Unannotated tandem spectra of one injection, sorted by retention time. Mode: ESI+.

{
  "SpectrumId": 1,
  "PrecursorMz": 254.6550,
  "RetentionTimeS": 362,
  "msms": [[79.062,319],[81.078,463],[93.076,530],[95.092,433],[105.076,448],[107.092,539],[109.107,468],[119.092,350],[121.106,316],[130.053,371],[133.107,297],[135.122,350],[137.060,344],[143.059,369],[150.066,406],[157.075,320],[170.084,709],[177.090,449],[184.098,302],[193.043,327],[197.108,373],[225.136,1000]]
}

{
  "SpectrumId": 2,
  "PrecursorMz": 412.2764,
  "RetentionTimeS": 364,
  "msms": [[95.092,84],[107.092,73],[109.107,108],[119.091,81],[121.107,77],[133.107,118],[135.123,123],[147.122,135],[149.139,107],[161.138,161],[163.153,87],[175.152,95],[195.142,66],[201.168,58],[215.184,138],[221.157,100],[247.173,114],[261.188,103],[275.204,90],[357.282,1000],[358.287,216],[395.228,104]]
}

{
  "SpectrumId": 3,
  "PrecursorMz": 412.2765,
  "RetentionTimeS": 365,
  "msms": [[95.092,80],[107.092,65],[109.108,94],[121.107,86],[133.107,88],[135.122,116],[147.123,120],[149.138,117],[161.139,129],[163.152,61],[175.152,86],[195.142,96],[201.168,60],[215.184,114],[221.157,85],[247.174,106],[261.190,111],[275.204,95],[339.273,68],[357.283,1000],[358.285,273],[395.226,84]]
}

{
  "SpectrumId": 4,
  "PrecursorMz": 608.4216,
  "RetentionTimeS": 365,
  "msms": [[357.282,1000],[358.285,283],[359.288,43],[431.249,178],[432.253,48],[447.242,56],[449.259,470],[450.262,143],[467.270,223],[468.272,65]]
}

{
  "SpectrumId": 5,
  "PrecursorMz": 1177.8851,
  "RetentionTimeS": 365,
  "msms": [[339.271,56],[357.282,1000],[358.285,277],[375.292,202],[376.295,53],[785.594,159],[786.597,85]]
}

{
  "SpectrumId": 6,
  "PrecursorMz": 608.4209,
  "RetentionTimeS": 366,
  "msms": [[357.282,1000],[358.285,308],[359.288,45],[413.239,40],[431.248,171],[432.253,45],[447.243,68],[449.259,470],[450.263,135],[467.270,225],[468.273,59]]
}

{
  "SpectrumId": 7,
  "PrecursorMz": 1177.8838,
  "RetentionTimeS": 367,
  "msms": [[339.271,51],[357.282,1000],[358.285,255],[375.292,187],[376.296,50],[785.593,148],[786.597,79]]
}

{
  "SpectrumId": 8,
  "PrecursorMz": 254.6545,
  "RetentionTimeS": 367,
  "msms": [[81.077,384],[93.077,548],[95.092,649],[105.076,730],[107.092,660],[109.107,547],[119.093,454],[130.052,467],[137.058,405],[143.061,355],[144.068,346],[147.121,374],[150.068,375],[170.084,556],[178.099,423],[184.099,522],[193.043,386],[197.105,468],[203.063,397],[207.061,474],[217.079,557],[225.137,1000]]
}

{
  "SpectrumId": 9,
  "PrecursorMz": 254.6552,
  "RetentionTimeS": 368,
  "msms": [[81.077,435],[91.061,353],[93.077,609],[95.092,567],[105.076,573],[107.092,824],[119.091,506],[121.107,375],[123.044,374],[130.052,458],[137.060,376],[143.061,432],[144.068,355],[163.074,333],[170.083,803],[177.089,422],[184.099,542],[193.042,469],[197.106,482],[203.064,336],[217.081,424],[225.137,1000]]
}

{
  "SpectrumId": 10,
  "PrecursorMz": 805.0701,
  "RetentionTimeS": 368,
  "msms": [[357.282,328],[358.285,84],[413.269,160],[414.273,45],[415.285,1000],[416.288,229],[433.295,165],[608.422,84],[608.923,67]]
}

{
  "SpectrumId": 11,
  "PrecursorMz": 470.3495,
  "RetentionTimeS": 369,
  "msms": [[81.078,58],[85.036,391],[95.092,48],[107.092,73],[109.107,78],[121.108,184],[133.107,83],[135.122,119],[144.107,137],[145.110,71],[147.123,78],[149.139,66],[161.139,88],[241.200,49],[259.209,83],[277.220,419],[278.225,70],[361.239,92],[379.253,122],[431.247,48],[449.261,66],[470.350,1000]]
}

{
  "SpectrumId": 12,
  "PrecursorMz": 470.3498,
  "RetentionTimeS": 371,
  "msms": [[81.076,65],[85.036,470],[95.092,84],[109.107,87],[121.108,181],[133.107,97],[135.123,131],[144.107,100],[145.109,60],[147.122,116],[149.140,78],[159.121,59],[241.199,61],[259.210,68],[277.220,379],[278.225,61],[379.252,126],[431.250,91],[449.260,115],[467.272,64],[468.278,66],[470.349,1000]]
}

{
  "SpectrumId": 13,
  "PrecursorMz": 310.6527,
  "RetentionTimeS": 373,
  "msms": [[105.077,91],[107.093,92],[123.050,150],[131.092,78],[133.106,83],[147.122,88],[159.123,104],[184.011,72],[185.137,82],[186.028,110],[202.023,206],[204.037,139],[220.033,232],[222.048,263],[230.015,121],[238.043,460],[240.058,326],[248.028,458],[254.207,88],[266.037,1000],[267.040,77],[284.047,195]]
}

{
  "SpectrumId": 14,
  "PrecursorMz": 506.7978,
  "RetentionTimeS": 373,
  "msms": [[146.065,89],[147.122,105],[213.167,87],[230.017,127],[247.175,102],[248.027,365],[249.032,127],[266.037,1000],[267.043,127],[284.046,122],[311.155,83],[355.266,756],[356.271,260],[357.282,537],[358.284,146],[411.220,103],[429.236,126],[431.250,111],[447.246,252],[448.248,95],[449.260,279],[465.256,118]]
}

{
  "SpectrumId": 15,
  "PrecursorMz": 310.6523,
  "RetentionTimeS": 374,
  "msms": [[105.077,94],[119.094,76],[123.049,123],[133.107,92],[145.106,101],[147.124,92],[157.107,70],[159.122,103],[185.136,73],[186.027,86],[202.024,145],[204.037,141],[220.033,306],[222.046,191],[230.016,147],[238.042,462],[239.185,72],[240.058,311],[248.027,493],[266.038,1000],[267.042,83],[284.049,145]]
}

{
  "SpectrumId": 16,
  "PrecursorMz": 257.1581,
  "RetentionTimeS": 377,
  "msms": [[95.093,393],[105.076,377],[107.092,498],[109.108,486],[119.092,426],[121.107,308],[130.052,396],[143.061,363],[147.121,275],[170.083,638],[171.092,289],[177.092,480],[178.099,401],[184.098,498],[191.107,320],[193.043,296],[197.107,389],[203.064,306],[216.132,285],[217.080,401],[225.137,1000],[234.142,316]]
}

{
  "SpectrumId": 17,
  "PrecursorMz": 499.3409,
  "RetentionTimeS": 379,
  "msms": [[333.242,112],[334.244,35],[357.287,43],[397.262,31],[433.282,70],[461.292,115],[461.801,39],[479.317,43],[496.304,35],[497.318,708],[497.804,197],[499.341,1000]]
}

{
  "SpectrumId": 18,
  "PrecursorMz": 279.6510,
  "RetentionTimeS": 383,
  "msms": [[79.061,128],[95.093,214],[104.113,330],[107.093,168],[109.107,209],[112.996,198],[125.006,197],[131.008,148],[135.124,126],[136.938,189],[149.018,289],[154.947,287],[162.951,132],[170.084,171],[172.959,137],[180.962,245],[184.078,1000],[198.973,275],[216.983,263],[225.137,346],[228.983,164],[234.142,136]]
}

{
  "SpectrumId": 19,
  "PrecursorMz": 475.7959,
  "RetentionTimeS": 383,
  "msms": [[95.092,78],[104.113,161],[147.122,85],[149.101,259],[167.051,85],[184.077,287],[189.132,96],[280.154,232],[289.158,131],[337.208,198],[357.282,86],[395.233,78],[413.240,430],[414.240,81],[431.251,773],[432.252,151],[437.263,107],[449.259,1000],[450.263,304],[467.272,406],[468.275,128],[473.330,98]]
}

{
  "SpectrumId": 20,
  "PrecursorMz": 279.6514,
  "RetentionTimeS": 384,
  "msms": [[67.063,109],[95.093,247],[104.114,380],[105.077,122],[109.107,189],[112.996,118],[125.006,199],[130.052,120],[131.007,255],[136.938,204],[149.017,129],[150.070,115],[154.947,200],[172.957,107],[177.090,200],[184.079,1000],[190.969,132],[197.107,114],[198.973,217],[210.972,112],[216.984,228],[225.138,364]]
}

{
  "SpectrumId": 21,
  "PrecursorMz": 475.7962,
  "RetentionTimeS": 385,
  "msms": [[104.114,72],[147.121,89],[149.102,206],[151.080,69],[161.136,69],[184.078,218],[189.133,107],[203.147,67],[240.105,97],[280.154,140],[337.205,92],[413.239,440],[414.250,87],[415.276,84],[431.249,819],[432.251,205],[447.238,73],[449.260,1000],[450.263,233],[467.270,440],[468.275,153],[473.321,101]]
}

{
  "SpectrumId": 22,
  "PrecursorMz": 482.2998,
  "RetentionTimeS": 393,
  "msms": [[81.077,37],[95.091,52],[149.101,80],[159.124,32],[160.069,36],[160.123,33],[161.140,59],[189.131,30],[201.098,38],[308.299,55],[315.230,39],[333.248,45],[397.267,61],[398.277,29],[446.290,78],[446.791,47],[461.267,36],[464.292,47],[479.281,111],[480.282,53],[480.342,51],[482.298,1000]]
}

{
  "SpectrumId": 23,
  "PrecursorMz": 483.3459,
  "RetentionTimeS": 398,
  "msms": [[149.102,10],[333.244,12],[441.341,10],[481.331,205],[483.346,1000]]
}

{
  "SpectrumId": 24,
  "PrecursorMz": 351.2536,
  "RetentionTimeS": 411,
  "msms": [[98.982,71],[116.992,60],[123.049,98],[149.140,37],[161.137,49],[172.985,42],[190.992,76],[209.001,84],[209.124,39],[335.167,39],[335.195,52],[337.209,112],[349.193,50],[349.239,896],[351.254,1000]]
}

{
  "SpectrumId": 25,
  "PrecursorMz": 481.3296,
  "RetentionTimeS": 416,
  "msms": [[86.104,10],[104.113,32],[125.005,36],[133.107,12],[149.106,9],[165.097,35],[181.031,27],[184.078,61],[187.041,47],[188.043,15],[189.132,8],[191.113,9],[205.127,10],[224.095,22],[240.104,13],[315.240,8],[317.249,155],[318.252,30],[343.227,13],[355.214,8],[479.283,14],[481.330,1000]]
}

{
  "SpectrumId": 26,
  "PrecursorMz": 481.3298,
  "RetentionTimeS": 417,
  "msms": [[86.103,16],[104.114,43],[125.006,23],[149.103,20],[165.097,18],[177.098,9],[184.078,54],[187.040,28],[189.131,8],[205.126,7],[224.095,22],[240.103,11],[315.234,9],[317.249,95],[318.255,19],[337.207,8],[355.223,8],[425.342,11],[478.278,8],[479.276,14],[479.366,8],[481.330,1000]]
}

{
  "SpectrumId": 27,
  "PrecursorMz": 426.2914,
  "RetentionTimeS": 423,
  "msms": [[85.035,158],[95.092,128],[107.093,106],[121.109,110],[133.108,111],[135.121,195],[147.122,148],[149.138,134],[161.138,166],[175.117,105],[175.153,139],[215.184,157],[243.217,107],[321.261,104],[337.209,211],[339.271,127],[355.220,170],[371.296,1000],[372.301,244],[399.270,126],[399.779,128],[413.237,126]]
}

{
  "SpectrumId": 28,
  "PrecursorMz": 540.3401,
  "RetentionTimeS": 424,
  "msms": [[86.103,24],[103.045,12],[117.097,19],[131.076,23],[132.106,50],[147.071,11],[175.135,12],[230.122,9],[242.288,12],[303.150,10],[327.191,13],[361.189,12],[477.268,13],[504.328,68],[504.836,37],[505.329,10],[511.339,19],[511.848,11],[537.284,11],[538.285,19],[538.338,16],[540.340,1000]]
}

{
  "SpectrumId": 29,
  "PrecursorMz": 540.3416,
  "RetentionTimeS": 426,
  "msms": [[103.047,23],[117.097,18],[131.076,10],[132.108,30],[133.106,10],[175.140,11],[303.149,10],[313.201,12],[355.223,10],[361.194,12],[371.244,11],[419.223,13],[477.268,20],[491.261,10],[497.365,12],[504.329,33],[504.840,30],[505.329,11],[511.338,23],[512.343,12],[538.290,21],[540.341,1000]]
}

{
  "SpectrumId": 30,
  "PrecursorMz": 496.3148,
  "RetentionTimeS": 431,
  "msms": [[86.103,17],[109.109,21],[116.075,24],[147.119,22],[149.138,21],[151.080,18],[155.018,20],[184.078,29],[201.129,17],[331.179,22],[389.219,26],[429.305,27],[430.310,20],[449.276,20],[460.306,20],[460.821,17],[467.314,55],[467.813,26],[479.359,19],[493.298,33],[494.299,18],[496.313,1000]]
}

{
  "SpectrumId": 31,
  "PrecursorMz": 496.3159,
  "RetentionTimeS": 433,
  "msms": [[123.123,25],[124.045,35],[149.138,34],[155.016,29],[165.095,29],[329.249,33],[331.178,27],[339.225,32],[345.250,25],[429.289,24],[467.314,42],[467.818,31],[477.300,35],[479.357,35],[493.289,62],[493.343,39],[494.315,32],[496.314,1000]]
}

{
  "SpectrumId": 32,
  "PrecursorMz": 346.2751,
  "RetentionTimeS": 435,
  "msms": [[121.105,39],[346.275,1000]]
}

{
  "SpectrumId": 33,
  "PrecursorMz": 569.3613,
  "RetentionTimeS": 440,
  "msms": [[87.056,7],[99.090,6],[103.046,9],[117.099,22],[131.076,13],[157.127,8],[165.097,10],[175.141,11],[242.290,6],[303.143,14],[361.189,12],[371.246,6],[389.254,11],[419.227,16],[420.225,10],[477.264,11],[533.353,18],[533.853,10],[535.313,10],[540.358,18],[540.864,21],[569.361,1000]]
}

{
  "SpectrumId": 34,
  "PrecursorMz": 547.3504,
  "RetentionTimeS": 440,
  "msms": [[87.052,10],[99.087,10],[103.046,14],[115.080,9],[117.097,34],[131.075,12],[175.137,14],[184.078,17],[341.311,9],[375.201,32],[389.253,10],[433.239,18],[487.282,22],[491.292,13],[505.324,17],[506.330,11],[511.337,17],[518.348,27],[519.331,12],[523.329,20],[545.353,32],[547.348,1000]]
}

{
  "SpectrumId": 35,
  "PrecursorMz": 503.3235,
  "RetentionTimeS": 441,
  "msms": [[81.077,26],[121.105,29],[131.076,52],[201.106,58],[223.138,26],[259.139,29],[467.312,390],[467.811,303],[468.315,82],[500.381,102],[501.355,230],[503.322,1000]]
}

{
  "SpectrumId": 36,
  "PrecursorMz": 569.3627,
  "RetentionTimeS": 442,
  "msms": [[93.076,13],[117.096,29],[142.942,19],[165.096,24],[186.134,11],[242.291,20],[259.133,12],[303.144,11],[313.205,13],[361.185,20],[419.227,20],[513.296,12],[533.346,33],[533.851,23],[534.355,15],[535.310,21],[567.361,12],[569.363,1000]]
}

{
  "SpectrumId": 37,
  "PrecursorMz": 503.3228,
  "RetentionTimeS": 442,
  "msms": [[467.312,424],[467.813,232],[468.317,79],[468.814,52],[500.380,118],[501.358,1000],[503.324,952]]
}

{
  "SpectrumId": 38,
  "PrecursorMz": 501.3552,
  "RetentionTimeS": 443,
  "msms": [[131.079,17],[201.101,27],[413.308,19],[467.311,91],[467.813,33],[487.309,15],[498.361,30],[499.376,295],[501.358,1000]]
}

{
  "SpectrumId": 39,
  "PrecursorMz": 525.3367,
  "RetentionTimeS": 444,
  "msms": [[104.113,135],[117.099,26],[125.004,23],[184.078,513],[185.083,42],[258.114,26],[341.307,23],[389.219,32],[489.328,26],[496.327,43],[496.831,24],[505.328,21],[506.370,29],[525.336,1000]]
}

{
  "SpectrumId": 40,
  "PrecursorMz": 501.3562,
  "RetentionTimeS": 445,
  "msms": [[347.261,19],[413.309,14],[467.311,93],[467.807,39],[498.328,17],[498.367,27],[499.294,49],[499.378,250],[501.358,1000]]
}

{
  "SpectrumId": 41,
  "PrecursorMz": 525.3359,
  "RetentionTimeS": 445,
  "msms": [[86.105,25],[104.112,79],[117.098,30],[142.945,27],[175.136,23],[184.047,21],[184.078,499],[331.208,20],[389.220,23],[447.260,29],[496.333,73],[496.839,40],[505.306,40],[525.335,1000]]
}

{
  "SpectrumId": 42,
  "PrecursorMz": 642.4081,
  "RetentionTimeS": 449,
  "msms": [[103.082,15],[117.098,28],[131.078,42],[133.090,14],[165.097,52],[175.138,43],[199.029,14],[295.233,11],[321.243,30],[339.225,18],[343.227,32],[346.273,58],[357.233,25],[391.193,12],[469.367,72],[606.347,11],[606.402,60],[606.897,40],[607.405,16],[613.411,15],[613.910,14],[642.410,1000]]
}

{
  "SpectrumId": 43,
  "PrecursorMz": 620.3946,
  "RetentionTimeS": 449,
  "msms": [[117.097,43],[131.075,47],[165.096,9],[175.133,22],[189.117,15],[289.131,10],[321.243,36],[322.250,13],[333.243,11],[371.214,10],[487.330,9],[521.289,9],[540.010,11],[584.384,97],[584.884,71],[585.386,27],[591.400,16],[591.891,14],[592.415,10],[617.391,21],[617.439,22],[620.396,1000]]
}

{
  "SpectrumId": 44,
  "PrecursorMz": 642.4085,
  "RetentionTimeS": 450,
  "msms": [[117.096,20],[131.076,21],[157.126,13],[165.096,28],[175.139,33],[233.178,13],[329.218,12],[333.154,14],[333.243,40],[339.226,11],[343.225,12],[346.270,11],[389.252,11],[449.237,14],[469.367,37],[470.372,14],[565.316,12],[606.394,33],[606.890,25],[613.411,13],[613.917,19],[642.408,1000]]
}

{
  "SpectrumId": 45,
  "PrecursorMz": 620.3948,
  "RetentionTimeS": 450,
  "msms": [[103.044,9],[103.083,8],[117.097,39],[131.076,18],[165.093,9],[175.139,28],[321.241,17],[333.241,24],[347.175,10],[389.254,8],[579.331,8],[584.388,32],[584.886,27],[585.386,11],[591.391,23],[591.888,20],[592.396,10],[617.396,17],[617.435,18],[618.399,11],[618.446,8],[620.395,1000]]
}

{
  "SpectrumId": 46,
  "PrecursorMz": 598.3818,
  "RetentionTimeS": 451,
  "msms": [[99.087,8],[103.045,11],[117.097,33],[131.077,18],[157.129,8],[175.137,20],[233.179,7],[309.241,8],[313.205,8],[331.214,11],[361.184,10],[389.250,9],[477.270,11],[487.326,7],[535.312,8],[562.371,33],[562.875,15],[563.380,10],[569.379,13],[569.879,14],[593.348,12],[598.382,1000]]
}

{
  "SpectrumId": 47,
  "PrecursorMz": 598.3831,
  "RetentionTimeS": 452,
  "msms": [[87.050,7],[103.046,10],[108.093,11],[117.096,27],[131.075,11],[157.128,9],[175.137,18],[233.178,10],[303.143,7],[361.185,11],[389.252,7],[419.233,21],[477.269,14],[535.306,11],[562.372,16],[562.878,13],[563.369,10],[569.379,20],[569.883,15],[570.384,8],[593.349,10],[598.381,1000]]
}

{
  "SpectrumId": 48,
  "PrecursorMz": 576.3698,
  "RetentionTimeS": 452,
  "msms": [[99.087,10],[117.098,33],[131.075,9],[161.087,8],[175.139,22],[233.178,14],[313.204,7],[317.161,11],[375.204,11],[433.246,18],[447.289,8],[491.284,11],[540.357,21],[540.863,14],[541.365,9],[547.368,19],[547.869,16],[548.381,8],[549.329,9],[573.376,13],[574.388,8],[576.370,1000]]
}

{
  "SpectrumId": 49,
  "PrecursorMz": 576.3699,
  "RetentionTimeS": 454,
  "msms": [[87.052,7],[99.088,14],[103.046,9],[117.097,27],[131.073,6],[157.126,7],[175.137,12],[317.160,12],[331.215,12],[375.202,19],[389.256,7],[433.244,20],[491.291,18],[540.363,14],[540.860,9],[541.358,6],[547.368,24],[547.868,18],[548.372,6],[549.326,15],[573.422,6],[576.368,1000]]
}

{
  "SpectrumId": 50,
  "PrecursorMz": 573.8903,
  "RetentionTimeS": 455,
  "msms": [[117.097,1000],[157.104,167],[157.128,203],[175.138,426],[233.181,174],[255.163,333],[276.070,219],[313.203,235],[331.207,207],[371.239,256],[375.205,165],[389.254,326],[433.242,686],[447.302,193],[540.361,417],[540.851,189],[547.366,826],[547.861,223],[549.328,300],[570.380,242],[570.882,277],[571.395,461]]
}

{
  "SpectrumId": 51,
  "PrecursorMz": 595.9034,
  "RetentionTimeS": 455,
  "msms": [[103.044,593],[115.082,348],[117.096,866],[131.075,570],[151.079,424],[157.110,332],[175.140,886],[186.129,348],[193.068,342],[309.241,899],[331.206,296],[344.177,368],[361.183,616],[419.229,358],[477.272,622],[535.305,407],[562.370,345],[569.379,1000],[569.878,384],[592.401,462],[592.893,528],[593.377,414]]
}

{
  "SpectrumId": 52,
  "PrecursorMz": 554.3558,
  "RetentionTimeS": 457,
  "msms": [[117.060,8],[117.096,24],[131.075,7],[175.139,19],[233.178,7],[331.177,17],[371.246,10],[389.221,23],[429.281,7],[445.273,6],[447.259,15],[448.250,7],[487.324,7],[503.309,6],[505.300,13],[518.349,11],[518.850,10],[525.353,43],[525.855,18],[526.355,14],[552.353,9],[554.356,1000]]
}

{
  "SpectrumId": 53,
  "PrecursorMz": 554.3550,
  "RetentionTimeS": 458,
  "msms": [[87.051,10],[117.060,22],[117.097,18],[131.077,9],[142.947,8],[157.129,9],[175.139,12],[233.180,9],[313.198,12],[331.181,10],[371.205,8],[389.218,20],[389.249,13],[447.260,21],[487.325,8],[505.298,15],[518.350,20],[518.851,9],[525.357,51],[525.857,28],[526.349,12],[554.356,1000]]
}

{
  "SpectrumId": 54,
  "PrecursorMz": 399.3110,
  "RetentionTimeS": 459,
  "msms": [[81.077,27],[105.078,40],[107.094,27],[135.122,34],[137.140,24],[147.122,56],[161.135,35],[188.110,30],[189.170,27],[215.187,24],[228.141,40],[243.217,36],[257.230,31],[319.201,26],[337.211,107],[373.191,42],[387.213,23],[399.312,1000]]
}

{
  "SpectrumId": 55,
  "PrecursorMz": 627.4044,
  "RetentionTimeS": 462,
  "msms": [[103.046,15],[117.097,30],[157.109,9],[157.129,11],[175.138,20],[186.129,11],[233.178,16],[255.161,12],[313.203,11],[331.221,11],[361.186,15],[371.243,8],[389.252,11],[419.227,17],[447.294,8],[477.268,16],[535.310,12],[591.390,8],[593.357,16],[598.402,14],[598.902,14],[627.403,1000]]
}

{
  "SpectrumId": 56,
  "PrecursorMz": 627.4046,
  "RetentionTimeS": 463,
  "msms": [[97.109,27],[117.097,39],[123.123,23],[131.077,24],[149.138,19],[161.139,18],[175.140,26],[179.146,17],[179.185,23],[233.178,18],[245.231,99],[263.241,178],[264.246,24],[295.268,146],[296.270,19],[317.183,19],[335.191,35],[361.187,19],[419.229,24],[535.313,23],[598.403,26],[627.403,1000]]
}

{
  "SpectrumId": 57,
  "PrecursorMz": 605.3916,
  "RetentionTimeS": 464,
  "msms": [[99.086,7],[103.046,22],[117.098,25],[157.108,10],[165.097,26],[175.137,33],[233.181,14],[313.203,11],[317.162,8],[371.243,8],[375.203,19],[389.253,11],[433.243,17],[471.351,9],[491.288,17],[549.321,17],[569.379,8],[576.387,20],[576.888,17],[577.389,9],[603.402,21],[605.391,1000]]
}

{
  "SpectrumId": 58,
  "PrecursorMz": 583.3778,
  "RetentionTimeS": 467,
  "msms": [[87.052,10],[108.092,7],[115.082,8],[117.059,10],[117.098,38],[175.137,16],[192.069,8],[233.181,8],[313.200,11],[331.177,13],[389.220,23],[389.260,11],[447.260,20],[448.268,10],[505.294,15],[528.017,13],[547.370,10],[554.380,54],[554.878,42],[555.379,14],[563.345,15],[583.378,1000]]
}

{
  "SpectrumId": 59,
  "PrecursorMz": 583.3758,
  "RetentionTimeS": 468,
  "msms": [[87.051,9],[117.059,14],[117.097,20],[131.079,9],[157.118,9],[175.099,7],[175.134,16],[233.180,16],[331.203,10],[389.216,27],[389.259,9],[447.259,22],[447.301,13],[505.293,20],[545.362,14],[554.377,57],[554.874,48],[555.379,12],[563.345,16],[583.376,1000]]
}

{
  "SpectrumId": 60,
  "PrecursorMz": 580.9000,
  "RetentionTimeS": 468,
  "msms": [[81.040,297],[99.088,282],[117.060,544],[117.097,596],[157.125,225],[175.140,348],[313.192,198],[331.176,309],[331.212,274],[389.214,468],[389.255,282],[447.257,588],[448.259,206],[505.298,632],[554.373,1000],[554.875,468],[555.378,260],[555.873,189],[563.332,351],[577.390,417],[579.367,198]]
}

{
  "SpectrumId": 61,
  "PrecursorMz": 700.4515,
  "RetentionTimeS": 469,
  "msms": [[87.052,13],[103.044,13],[117.097,49],[131.077,18],[137.114,12],[157.109,14],[175.138,39],[186.130,11],[233.179,15],[313.204,13],[314.206,11],[389.249,17],[391.194,14],[449.238,12],[565.319,12],[623.357,11],[664.441,17],[671.449,17],[671.954,19],[672.443,15],[681.393,17],[700.451,1000]]
}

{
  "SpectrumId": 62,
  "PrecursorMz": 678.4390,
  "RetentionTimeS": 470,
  "msms": [[87.051,17],[103.046,22],[115.083,12],[117.097,61],[131.077,20],[175.139,44],[233.180,25],[313.203,13],[331.216,11],[347.169,19],[389.249,11],[405.211,11],[463.252,15],[579.334,15],[637.384,13],[649.432,18],[649.933,14],[650.440,11],[675.428,15],[675.476,11],[676.414,18],[678.437,1000]]
}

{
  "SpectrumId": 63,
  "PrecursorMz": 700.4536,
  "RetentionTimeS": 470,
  "msms": [[99.088,13],[115.083,14],[117.097,40],[157.125,14],[158.079,13],[175.139,40],[186.131,13],[233.178,16],[313.200,11],[331.214,12],[389.253,16],[391.196,19],[449.233,18],[487.329,16],[507.285,15],[565.311,13],[623.360,17],[664.448,12],[671.445,14],[671.949,22],[681.407,29],[700.450,1000]]
}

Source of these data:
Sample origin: Mus musculus
Mass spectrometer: impact
Latitude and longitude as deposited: 32.84 N, 117.26 W
Time: day 90 post-infection
Extract: 50% methanol
Treatment: Trypanosoma cruzi infection (CL+Luc)
Health: Chagas disease (infected)
Method: LC-MS C18 positive ESI, maXis Impact
Infection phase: post
Material: feces
